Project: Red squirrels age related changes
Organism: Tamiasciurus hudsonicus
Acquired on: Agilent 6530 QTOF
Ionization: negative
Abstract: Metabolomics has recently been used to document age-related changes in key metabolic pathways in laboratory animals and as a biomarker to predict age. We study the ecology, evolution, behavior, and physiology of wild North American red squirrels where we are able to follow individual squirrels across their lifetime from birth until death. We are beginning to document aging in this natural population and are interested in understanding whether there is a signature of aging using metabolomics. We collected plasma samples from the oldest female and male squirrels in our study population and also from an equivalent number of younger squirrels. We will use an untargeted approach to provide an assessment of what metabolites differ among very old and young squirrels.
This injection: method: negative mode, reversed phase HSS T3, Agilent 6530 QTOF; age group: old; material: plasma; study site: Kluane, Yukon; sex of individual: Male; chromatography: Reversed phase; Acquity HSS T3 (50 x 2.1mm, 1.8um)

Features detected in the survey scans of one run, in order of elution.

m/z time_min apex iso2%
217.012 3.27 3.2e3 -
216.981 3.28 4.9e3 -
254.080 3.37 6.5e3 -
286.090 3.38 5.5e3 -
437.215 3.38 2.5e3 -
276.063 3.39 3.1e3 -
256.077 3.39 2.1e3 -
289.083 3.40 5.2e3 -
230.997 3.40 3.1e3 -
313.058 3.42 2.7e3 -
257.818 3.42 2.0e3 -
212.003 3.43 9.4e3 -
176.038 3.43 3.0e3 -
180.973 3.46 1.5e3 -
157.011 3.49 1.5e3 -
194.045 3.50 6.8e3 -
164.930 3.50 1.5e3 -
174.956 3.51 4.9e3 -
190.927 3.51 1.9e3 -
175.013 3.55 3.0e3 -
185.043 3.57 4.3e3 -
213.037 3.60 3.8e3 -
461.093 3.60 1.5e3 -
167.032 3.61 4.9e3 -
203.010 3.61 2.9e3 -
285.095 3.61 2.1e3 -
335.071 3.61 1.5e3 -
217.018 3.62 3.4e3 -
343.127 3.62 2.2e3 -
313.089 3.62 2.1e3 -
288.061 3.62 1.4e3 -
253.119 3.62 5.3e3 -
237.045 3.62 1.9e3 -
217.021 3.63 3.1e3 -
387.089 3.63 1.7e3 -
274.042 3.64 4.3e3 -
301.067 3.64 2.0e3 -
303.070 3.65 1.4e3 -
371.123 3.66 8.1e3 42
497.131 3.66 2.2e3 -
871.263 3.66 1.7e3 -
657.222 3.67 3.6e3 -
487.113 3.67 2.2e3 -
491.120 3.67 2.1e3 -
273.066 3.67 5.6e3 -
189.076 3.67 4.9e3 -
181.028 3.67 2.3e3 -
872.254 3.67 2.0e3 39
101.061 3.67 1.9e3 -
204.213 3.67 1.6e3 -
191.019 3.67 1.5e3 -
493.120 3.67 1.4e3 -
841.308 3.68 4.3e3 64
243.051 3.68 4.0e3 -
870.260 3.68 2.9e3 -
839.310 3.68 2.7e3 -
655.225 3.68 2.7e3 -
83.051 3.68 2.6e3 -
393.105 3.68 2.6e3 -
116.052 3.68 2.3e3 -
649.209 3.68 2.3e3 106
249.087 3.68 2.2e3 62
433.146 3.69 4.9e3 -
868.264 3.69 2.0e3 -
667.179 3.69 1.7e3 -
302.039 3.69 1.5e3 -
659.219 3.69 1.5e3 16
499.063 3.69 1.4e3 -
489.109 3.70 2.3e3 -
144.066 3.70 1.6e3 -
253.062 3.71 4.1e3 -
187.061 3.71 2.6e3 -
333.038 3.72 1.7e3 -
389.120 3.72 3.8e3 -
339.059 3.73 1.9e3 -
333.042 3.74 1.7e3 -
161.046 3.75 2.2e3 -
215.033 3.77 3.1e3 -
197.027 3.77 1.7e3 -
375.180 3.77 3.9e3 30
175.096 3.85 1.5e3 -
137.024 3.86 1.5e3 -
165.023 3.90 5.7e3 -
207.050 3.90 1.5e3 -
239.009 3.92 3.0e3 -
249.038 3.92 6.3e3 -
299.077 3.92 4.9e3 -
217.027 3.92 2.7e3 -
121.030 3.92 2.4e3 -
261.010 3.92 1.9e3 -
363.110 3.92 1.5e3 -
400.163 3.94 4.3e3 -
264.110 3.96 3.9e3 -
281.100 3.96 3.0e3 -
473.194 3.96 2.0e3 53
203.002 3.98 2.2e3 -
131.071 3.99 1.8e3 -
247.028 4.01 3.1e3 -
156.066 4.03 9.8e3 -
224.055 4.04 1.7e3 -
